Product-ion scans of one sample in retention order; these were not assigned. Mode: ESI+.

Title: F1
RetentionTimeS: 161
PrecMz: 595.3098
mz: [595.3118,595.3015,595.3187,577.4731,496.3428,559.4646,104.1146]
rel: [10000,7959,5186,1037,669,669,334]

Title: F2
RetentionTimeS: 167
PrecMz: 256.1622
mz: [239.1461,256.1620,133.0859,127.0836,196.9176,239.1373,155.0836,214.9587,239.1745,239.2007,239.2247,242.9388]
rel: [10000,2500,2009,1520,1520,1520,980,980,490,490,490,490]

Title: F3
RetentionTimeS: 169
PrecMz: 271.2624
mz: [271.2620,127.0881,57.0666,57.0730]
rel: [10000,888,444,444]

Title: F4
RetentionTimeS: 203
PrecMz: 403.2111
mz: [403.2060,403.2116,321.2109,362.2375,59.0595,59.0649,277.0359,314.8964,314.9792,317.8695,320.1659,320.9197,321.1932]
rel: [10000,6919,752,752,376,376,376,376,376,376,376,376,376]

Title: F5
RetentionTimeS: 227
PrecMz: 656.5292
mz: [656.5229,656.5338,639.4859,59.0615]
rel: [10000,8296,525,262]

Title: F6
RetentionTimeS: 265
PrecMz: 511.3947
mz: [511.3997,59.0625,104.1025,410.1606,424.1852,424.2579,426.8520,429.2548,450.0894,451.2382]
rel: [10000,441,441,441,441,441,441,441,441,441]

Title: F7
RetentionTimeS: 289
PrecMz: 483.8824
mz: [483.8766,483.8859,475.3705,475.3643,475.3582,475.8635,57.0751]
rel: [10000,4978,2710,2267,1823,1378,444]

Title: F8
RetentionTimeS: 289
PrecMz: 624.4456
mz: [624.4395,624.4501,431.3793,431.3911,607.4262,607.4053,165.0892]
rel: [10000,5542,2771,2771,1685,1087,544]

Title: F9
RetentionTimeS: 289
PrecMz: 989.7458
mz: [989.7394,989.7572,601.1848,896.7288,897.1774,897.3763,898.9303,906.4056,927.8120]
rel: [10000,7271,535,535,535,535,535,535,535]

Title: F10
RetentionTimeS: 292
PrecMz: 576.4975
mz: [576.4979,576.4911,279.2270,279.2341,559.4701,559.4467]
rel: [10000,4019,2991,2991,2991,980]

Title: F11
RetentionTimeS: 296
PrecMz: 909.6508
mz: [909.6385,909.6471,909.6727,909.6556,909.6088,909.6172,909.5619,909.5917,909.5448,909.7025,909.4596,909.7707,910.0008,909.8260,910.1202]
rel: [10000,7832,7832,7134,3567,3218,2517,2517,1818,1049,699,699,699,350,350]

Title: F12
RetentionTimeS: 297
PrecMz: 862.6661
mz: [862.6666,862.6542,816.6610,265.1628,524.8300,758.3390,758.8176,759.3392,770.3387,771.8727,779.1400,800.9500]
rel: [10000,7109,681,340,340,340,340,340,340,340,340,340]

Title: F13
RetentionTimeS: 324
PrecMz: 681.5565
mz: [681.5629,681.5518,672.9845]
rel: [10000,6143,1087]

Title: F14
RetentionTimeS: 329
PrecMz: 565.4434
mz: [565.4418,565.4351,565.4485,104.1113,229.1365,317.2274,398.9531,419.0563,439.2095,483.6756,487.2275,493.1774,503.9350,503.9825,521.1918,521.8435,521.9468]
rel: [10000,9296,7129,1398,699,699,699,699,699,699,699,699,699,699,699,699,699]

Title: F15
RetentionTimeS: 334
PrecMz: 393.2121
mz: [149.0223,393.2163,150.0278,393.2079,149.0258,151.0211,167.0339,169.0431,71.0868,150.0209,168.0324,169.0321,262.1548]
rel: [10000,10000,8595,5773,4367,4367,4367,4367,2816,2816,2816,2816,2816]

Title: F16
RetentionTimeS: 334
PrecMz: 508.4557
mz: [508.4482,491.4149,508.4546,491.4243,491.4306,491.4369,491.4431,491.4494,489.9315]
rel: [10000,6768,6289,4312,4312,2455,2455,1227,629]

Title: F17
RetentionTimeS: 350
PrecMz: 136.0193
mz: [136.0226,136.0193,136.0160,74.0730,77.0376,90.0664,91.0560,93.0582,93.9627,107.0510,108.0827,119.0807]
rel: [10000,9019,2991,490,490,490,490,490,490,490,490,490]

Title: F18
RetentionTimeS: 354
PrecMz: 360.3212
mz: [360.3177,163.0772,199.1684,343.1533,87.0419,88.1196,243.0599,243.1965,256.9995,260.9169,275.0103,297.2178,299.9767]
rel: [10000,1625,1625,1625,812,812,812,812,812,812,812,812,812]

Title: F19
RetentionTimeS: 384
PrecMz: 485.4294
mz: [485.4264,485.4326,59.0627,59.0725]
rel: [10000,4819,1412,859]

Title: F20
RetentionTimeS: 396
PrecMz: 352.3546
mz: [352.3537,74.0950,59.0660]
rel: [10000,2228,544]

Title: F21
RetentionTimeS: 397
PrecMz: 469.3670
mz: [469.3622,469.3714,460.8517,452.2989,59.0616,59.0681,385.0120,411.0545]
rel: [10000,9106,1320,851,425,425,425,425]

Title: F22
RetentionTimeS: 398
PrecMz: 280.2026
mz: [150.0281,149.0209,150.0229,206.0886,206.0947,205.0858,149.0312,205.0898]
rel: [10000,4932,4878,4836,3184,2357,1830,1382]

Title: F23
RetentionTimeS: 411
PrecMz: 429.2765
mz: [429.2789,59.0626]
rel: [10000,2173]

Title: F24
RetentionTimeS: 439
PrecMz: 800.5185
mz: [800.5067,800.5146,800.5226,778.5371]
rel: [10000,8911,7485,1055]

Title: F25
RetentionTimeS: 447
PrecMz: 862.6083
mz: [862.6123,862.5999,804.5405,804.5645,804.5765,804.5565,804.5284,804.5886,802.5459]
rel: [10000,9961,8022,6118,6118,5679,5273,1538,769]

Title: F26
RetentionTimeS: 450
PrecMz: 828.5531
mz: [828.5538,828.5416,811.5082,811.5283,551.5047,551.4848,551.4980,811.5203,550.4932]
rel: [10000,8452,3196,3196,2681,2062,2062,2062,1547]

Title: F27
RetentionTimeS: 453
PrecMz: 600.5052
mz: [600.5004,314.2724,104.1069]
rel: [10000,489,244]

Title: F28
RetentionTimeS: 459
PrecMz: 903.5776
mz: [903.5643,903.5728,903.5813,903.5898,626.5153,886.5507,886.5591,626.5259,626.5365,886.5381]
rel: [10000,9319,8720,8232,7330,6236,6166,5413,5035,4660]

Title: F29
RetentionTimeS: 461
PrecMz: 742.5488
mz: [742.5511,217.1911,683.0244,712.1564,713.0352,720.7449,723.5317,724.4822]
rel: [10000,1075,1075,1075,1075,1075,1075,1075]

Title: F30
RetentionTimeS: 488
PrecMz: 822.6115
mz: [822.6060,764.5644,822.6223,822.6141,764.5527,764.5761,764.5331,764.5175]
rel: [10000,7720,6709,5483,5000,4956,3157,1798]

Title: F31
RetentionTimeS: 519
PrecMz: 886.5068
mz: [886.5073,886.4947,883.7750,487.4985]
rel: [10000,8822,1070,535]

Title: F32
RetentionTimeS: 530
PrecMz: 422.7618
mz: [422.7664,422.7606,367.1994,367.1886,367.1940,367.1778,367.2103,368.1883,295.1943]
rel: [10000,9603,4802,4439,4439,2202,1480,1119,722]

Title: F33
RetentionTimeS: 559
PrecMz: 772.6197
mz: [758.5710,772.6133,758.5593,758.5788,758.5865,758.5399,758.5282,770.1372]
rel: [10000,8423,8315,3860,3315,2228,1685,1087]

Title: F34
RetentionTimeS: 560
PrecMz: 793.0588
mz: [782.5613,782.5732,793.0585,793.0664,781.5380,781.5538,782.5495,782.5416,780.5508]
rel: [10000,8041,6014,6014,3986,3986,3986,3333,2680]

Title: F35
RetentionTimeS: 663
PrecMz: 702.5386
mz: [702.5463,702.5388,702.5313,561.5163,561.5330,137.8860,195.1308,221.0832,372.1239,406.2493,429.0816,561.1012,561.4962]
rel: [10000,7676,6860,1589,775,388,388,388,388,388,388,388,388]

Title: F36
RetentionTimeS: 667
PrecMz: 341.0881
mz: [59.0641,237.1075,238.9058,240.1216,247.0544,258.1673,258.9397,267.1546]
rel: [10000,10000,10000,10000,10000,10000,10000,10000]

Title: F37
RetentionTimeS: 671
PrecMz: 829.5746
mz: [829.5693,829.5815,771.6077,771.5920,771.6194]
rel: [10000,9940,8059,3697,3697]

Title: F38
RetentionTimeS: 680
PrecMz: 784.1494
mz: [184.0742,782.1743,88.1105]
rel: [10000,6453,3227]

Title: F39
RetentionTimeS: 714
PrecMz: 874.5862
mz: [874.5777,874.5944,814.4999,816.6264]
rel: [10000,6105,3296,2216]

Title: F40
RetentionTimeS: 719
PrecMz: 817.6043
mz: [817.5975,817.6136,815.1027]
rel: [10000,8395,641]

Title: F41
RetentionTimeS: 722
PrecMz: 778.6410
mz: [778.6415,720.5881,720.5956,778.6336,720.5691,720.6070,720.6184]
rel: [10000,9722,9722,9277,8017,5914,4618]

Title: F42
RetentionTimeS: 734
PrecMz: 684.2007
mz: [684.1904,684.2089,684.1978,429.0846,667.5294,102.1299]
rel: [10000,8271,6538,844,844,422]

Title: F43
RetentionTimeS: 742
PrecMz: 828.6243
mz: [828.6354,828.6232,770.6089,770.5854,770.5972,770.6324]
rel: [10000,6533,3465,2897,2897,2329]

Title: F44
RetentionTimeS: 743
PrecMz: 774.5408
mz: [774.5354,774.5511,753.5753]
rel: [10000,8743,585]

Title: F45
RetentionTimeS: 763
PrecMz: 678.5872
mz: [678.5938,678.5865,59.0648,59.0702,59.0605,557.7812,574.4550,590.8178,592.8939]
rel: [10000,7322,2027,1307,654,654,654,654,654]

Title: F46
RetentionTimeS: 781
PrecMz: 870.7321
mz: [812.6677,812.6597,812.6758,870.7309,812.6476,870.7393]
rel: [10000,7588,6733,6289,4788,4421]

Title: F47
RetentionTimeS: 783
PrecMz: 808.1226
mz: [808.1196,808.1276,762.6016,781.6068,782.6895]
rel: [10000,10000,2777,2777,2777]

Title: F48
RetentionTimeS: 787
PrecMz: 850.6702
mz: [850.6577,850.6742,792.6228,833.6422]
rel: [10000,9411,4174,1823]

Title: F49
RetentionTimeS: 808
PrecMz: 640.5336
mz: [640.5363,640.5255,623.5118,59.0659]
rel: [10000,8975,1025,513]

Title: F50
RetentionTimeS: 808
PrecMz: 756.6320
mz: [756.6272,756.6389,738.6094,738.5941,738.6210,576.5690,594.5660]
rel: [10000,6416,3628,2257,1814,885,885]

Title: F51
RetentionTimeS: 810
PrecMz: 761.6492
mz: [761.6296,761.6569,761.6414,761.6492,761.6686,761.6804,761.6141,761.5829,761.6024,761.4620,761.4542,761.6882,761.4386,761.5244,761.8676]
rel: [10000,9468,8403,7715,6118,3882,2766,2712,2234,2181,1649,1649,1064,1064,532]

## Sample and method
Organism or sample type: Homo sapiens
Preparation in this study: Plasma lipid extraction; UPLC (ACQUITY H-Class) coupled to TripleTOF 5600 mass spectrometer.
Material: plasma
Data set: Comparable plasma lipid changes in patients with high-grade cervical intraepithelial neoplasia and patients with cervical cancer
